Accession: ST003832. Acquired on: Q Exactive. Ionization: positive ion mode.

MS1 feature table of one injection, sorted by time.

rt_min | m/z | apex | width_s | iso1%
5.28 | 296.097 | 4.2e4 | 9 | -
5.31 | 337.160 | 1.8e5 | 42 | -
5.31 | 638.207 | 1.3e5 | 45 | -
5.31 | 344.177 | 1.2e5 | 32 | -
5.31 | 164.144 | 8.4e4 | 87 | -
5.31 | 569.210 | 6.1e4 | 26 | -
5.31 | 125.090 | 6.1e4 | 57 | -
5.31 | 75.055 | 6.0e4 | 103 | -
5.31 | 208.154 | 5.7e4 | 23 | -
5.31 | 206.102 | 5.1e4 | 15 | -
5.33 | 326.125 | 2.1e5 | 40 | -
5.33 | 86.060 | 1.7e5 | 66 | -
5.33 | 228.048 | 1.0e5 | 29 | -
5.33 | 367.093 | 6.8e4 | 17 | -
5.33 | 306.129 | 6.0e4 | 20 | -
5.33 | 235.092 | 5.7e4 | 36 | -
5.33 | 568.189 | 5.6e4 | 11 | -
5.33 | 247.042 | 5.6e4 | 17 | -
5.33 | 126.101 | 5.5e4 | 15 | -
5.33 | 126.074 | 5.4e4 | 29 | -
5.33 | 448.053 | 5.4e4 | 12 | -
5.33 | 101.115 | 5.4e4 | 17 | -
5.33 | 387.187 | 5.0e4 | 15 | -
5.36 | 325.129 | 6.0e4 | 11 | -
5.36 | 464.159 | 5.1e4 | 14 | -
5.36 | 386.128 | 4.5e4 | 20 | -
5.38 | 166.098 | 1.7e5 | 115 | -
5.38 | 367.134 | 1.1e5 | 52 | -
5.38 | 286.139 | 9.5e4 | 70 | -
5.38 | 202.180 | 9.0e4 | 81 | -
5.38 | 600.158 | 5.5e4 | 17 | -
5.38 | 289.122 | 5.5e4 | 18 | -
5.38 | 128.071 | 4.3e4 | 21 | -
5.41 | 127.061 | 2.2e5 | 22 | -
5.41 | 152.071 | 5.2e4 | 48 | -
5.41 | 506.116 | 4.9e4 | 33 | -
5.43 | 178.159 | 9.6e4 | 73 | -
5.46 | 281.134 | 1.3e5 | 61 | -
5.46 | 163.079 | 1.0e5 | 40 | -
5.46 | 588.194 | 5.4e4 | 33 | -
